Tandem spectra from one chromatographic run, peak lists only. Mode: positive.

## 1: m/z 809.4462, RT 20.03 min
809.4447 100
584.4383 8
583.4349 15
565.4237 5
555.2176 5
335.2585 5
329.0264 6
270.9857 5
131.0856 5
105.0702 5
95.0856 5

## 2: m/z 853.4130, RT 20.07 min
853.4118 100
783.4285 2
605.2376 2
575.1892 3
329.0262 4
270.9855 2
198.9652 2
168.9538 2

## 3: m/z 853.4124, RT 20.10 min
853.4127 100
605.2365 2
575.1877 3
329.0276 4
286.9796 2
198.9654 2

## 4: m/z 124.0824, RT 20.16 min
122.0962 100
83.0600 15
77.0385 11

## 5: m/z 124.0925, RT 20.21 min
122.0963 100
106.0656 10
83.0603 17
77.0382 9

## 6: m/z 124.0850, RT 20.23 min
124.0871 100
122.0967 31
106.0648 2
83.0604 8

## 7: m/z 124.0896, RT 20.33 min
124.0870 100
122.0966 30
106.0651 3
83.0608 4

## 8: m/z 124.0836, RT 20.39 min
124.0870 100
122.0965 43
83.0603 4
79.0543 3

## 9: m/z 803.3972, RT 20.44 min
803.3981 100
575.1902 4
184.0733 29
124.9995 5
86.0964 5

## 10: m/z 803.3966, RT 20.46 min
803.3973 100
575.1884 2
555.2182 2
329.0264 3
270.9854 2
184.0730 21
86.0963 2

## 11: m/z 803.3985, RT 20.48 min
803.3981 100
575.1896 3
555.2206 3
329.0273 5
286.9809 2
270.9862 2
228.9749 2
198.9652 2
184.0733 12
168.9536 2
125.0012 1
86.0966 2

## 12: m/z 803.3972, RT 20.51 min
803.3979 100
576.1912 1
575.1893 2
555.2202 3
329.0275 4
270.9862 2
198.9650 2
184.0734 10

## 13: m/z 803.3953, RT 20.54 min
803.3968 100
575.1900 2
555.2197 3
329.0265 4
270.9860 1
198.9648 2
184.0732 9
125.0000 2
86.0965 2

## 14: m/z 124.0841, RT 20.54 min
124.0869 100
122.0964 37
83.0599 5
82.0652 4
79.0545 3

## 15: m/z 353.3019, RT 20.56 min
353.3020 100
99.0623 3
61.0107 3

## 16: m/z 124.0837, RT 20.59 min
124.0869 100
122.0964 36
83.0601 7
82.0648 5

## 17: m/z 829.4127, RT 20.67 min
829.4124 100
575.1895 4
329.0278 6
226.9514 4

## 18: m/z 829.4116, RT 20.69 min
829.4109 100
329.0254 4
270.9854 3
226.9504 3

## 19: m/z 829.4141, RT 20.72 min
829.4132 100
607.4284 5
329.0266 6

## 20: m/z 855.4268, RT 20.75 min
855.4282 100
329.0269 6

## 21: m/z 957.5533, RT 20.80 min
957.5518 100
655.3278 2
97.0279 2

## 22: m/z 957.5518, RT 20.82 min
957.5523 100
656.3300 2
655.3290 3
97.0285 2
95.0855 1
91.0390 1
85.0281 2
81.0694 1
73.0280 2
67.0540 1

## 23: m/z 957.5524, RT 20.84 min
957.5518 100
655.3277 3
405.1366 1
243.0836 1
101.0233 1
97.0282 2
93.0695 1
91.0540 1
85.0281 2
73.0284 2
69.0332 1
61.0286 1

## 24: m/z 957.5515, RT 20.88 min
957.5524 100
705.3432 1
655.3292 3
226.9514 2
97.0290 2
85.0284 2

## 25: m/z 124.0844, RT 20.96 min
124.0869 100
122.0964 42
107.0726 3
83.0604 6
64.9272 2

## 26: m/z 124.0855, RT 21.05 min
124.0868 100
122.0963 29
106.0651 2
83.0600 5
82.0651 2

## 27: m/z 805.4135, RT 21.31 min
805.4128 100
226.9513 6
184.0728 4

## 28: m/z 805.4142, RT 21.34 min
805.4120 100
577.2040 2
555.2202 4
329.0281 4
270.9850 2
228.9761 2
226.9523 5
198.9648 2
184.0734 4
90.9767 3

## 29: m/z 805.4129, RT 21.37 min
805.4131 100
577.2039 3
555.2197 2
329.0274 4
226.9510 3
184.0744 2

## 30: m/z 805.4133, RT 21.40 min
805.4132 100
577.2028 2
555.2215 3
329.0270 4
270.9855 2
226.9512 2
198.9641 2

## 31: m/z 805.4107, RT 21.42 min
805.4133 100
577.2027 3
555.2180 2
329.0258 3
198.9656 2

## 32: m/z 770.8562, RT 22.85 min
430.9132 19
362.9257 39
294.9377 11
265.9621 4
226.9512 100
158.9638 14
90.9766 54

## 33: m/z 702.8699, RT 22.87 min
430.9117 6
362.9254 25
294.9391 10
227.9535 5
226.9510 100
158.9635 9
90.9767 34

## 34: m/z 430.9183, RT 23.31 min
429.3185 22
227.9549 5
226.9514 100
158.9640 79
90.9765 63

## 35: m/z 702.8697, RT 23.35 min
430.9126 9
362.9270 21
294.9387 10
227.9545 5
226.9513 100
158.9638 9
90.9766 33

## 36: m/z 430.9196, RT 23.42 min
429.3182 23
226.9514 100
158.9642 81
90.9767 63

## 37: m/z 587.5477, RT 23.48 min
587.5472 100
226.9516 8

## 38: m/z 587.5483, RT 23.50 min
587.5464 100
226.9511 9
158.9635 4
90.9771 4

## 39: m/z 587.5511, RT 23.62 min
587.5479 100
226.9515 5
90.9762 4

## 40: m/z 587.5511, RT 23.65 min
587.5470 100
265.9630 3
226.9521 5

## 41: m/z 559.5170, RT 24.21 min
559.5159 100

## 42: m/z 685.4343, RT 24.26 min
685.4338 100
226.9516 4

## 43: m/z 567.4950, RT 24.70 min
567.4954 7
362.9257 4
294.9384 4
227.9562 4
226.9518 100
158.9646 14
90.9765 26

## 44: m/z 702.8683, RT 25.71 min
430.9147 8
362.9268 27
294.9395 11
227.9558 6
226.9513 100
158.9636 6
90.9765 43

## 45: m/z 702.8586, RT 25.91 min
430.9132 5
362.9256 22
294.9377 13
226.9515 100
158.9646 11
90.9765 38

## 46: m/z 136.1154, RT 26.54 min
136.1121 100
134.0960 8
121.0885 18
120.0809 17
106.0654 6
79.0545 5

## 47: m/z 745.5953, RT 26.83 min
745.5953 100
226.9512 5

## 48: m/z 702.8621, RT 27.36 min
430.9131 6
362.9258 24
294.9380 8
288.9221 5
227.9539 4
226.9514 100
158.9646 7
90.9765 48

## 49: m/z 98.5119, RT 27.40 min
97.0092 28
96.0093 19
93.0018 5
89.0017 7
88.0043 34
87.0041 100
83.9958 4
82.9966 15
81.9373 19
78.9988 15
77.9988 39
72.9371 44
68.9936 4
59.9301 4
57.9346 13
55.9343 10

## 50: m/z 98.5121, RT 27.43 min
97.0095 12
96.9996 4
96.0095 21
90.9476 4
89.0024 3
88.0045 18
87.0041 100
82.9967 16
81.9375 20
78.9992 7
77.9988 36
72.9371 45
68.9934 8
57.9347 5
55.9346 10

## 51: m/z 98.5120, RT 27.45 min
97.0092 8
96.9993 5
96.0091 15
88.0040 12
87.0040 100
86.0063 6
82.9965 26
81.9373 12
78.9988 7
77.9986 52
77.0009 4
72.9371 27
68.9935 8
55.9343 5

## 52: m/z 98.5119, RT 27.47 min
97.0096 6
96.0093 17
88.0044 8
87.0040 100
86.0063 4
82.9964 23
81.9374 15
78.9987 4
77.9987 46
72.9370 28
68.9933 7
55.9342 4

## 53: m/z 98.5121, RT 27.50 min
97.0093 4
96.9999 5
96.0093 18
88.0042 7
87.0040 100
86.0065 4
82.9964 27
81.9374 14
78.9989 5
77.9987 52
72.9370 29
68.9934 8
55.9343 4

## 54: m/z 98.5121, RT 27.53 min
97.0094 4
96.9997 5
96.0094 20
88.0045 6
87.0040 100
86.0061 5
82.9967 23
81.9375 15
77.9987 55
72.9371 29
68.9936 8
55.9343 5

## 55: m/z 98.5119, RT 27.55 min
97.0094 4
96.9998 5
96.0094 18
88.0047 6
87.0040 100
86.0062 4
82.9965 26
81.9375 14
78.9991 3
77.9988 59
77.0011 3
72.9370 29
68.9934 8
55.9342 5

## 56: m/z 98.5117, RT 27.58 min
96.9996 4
96.0092 18
90.9475 3
88.0044 5
87.0039 100
86.0062 5
82.9965 25
81.9373 13
77.9987 42
72.9371 25
68.9933 5
55.9345 4

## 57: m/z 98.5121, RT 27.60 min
97.0097 3
97.0001 4
96.0095 14
88.0046 6
87.0041 100
86.0063 5
82.9967 24
81.9376 13
77.9988 49
72.9372 26
68.9935 6
55.9347 4

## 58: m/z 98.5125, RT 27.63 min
97.0094 3
96.0093 15
88.0046 4
87.0041 100
86.0066 5
82.9966 20
81.9375 15
77.9988 46
72.9371 28
68.9936 5
55.9344 5

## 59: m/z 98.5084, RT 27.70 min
96.9995 4
96.0094 21
88.0043 4
87.0040 100
86.0064 4
82.9966 18
81.9374 20
77.9987 37
72.9371 40
68.9934 7
55.9344 7

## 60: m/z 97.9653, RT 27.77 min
96.0094 22
88.0041 3
87.0040 100
86.0063 6
82.9966 16
81.9374 25
78.9994 3
77.9987 43
72.9371 41
68.9931 7
55.9344 9

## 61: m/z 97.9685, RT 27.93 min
96.0093 21
90.9480 5
88.0038 4
87.0040 100
86.0062 8
82.9965 14
81.9373 20
77.9988 40
72.9370 35
68.9931 4
55.9344 10

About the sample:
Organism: Pseudo-nitzschia multistriata
Instrument: Bruker Daltonics maXis series
This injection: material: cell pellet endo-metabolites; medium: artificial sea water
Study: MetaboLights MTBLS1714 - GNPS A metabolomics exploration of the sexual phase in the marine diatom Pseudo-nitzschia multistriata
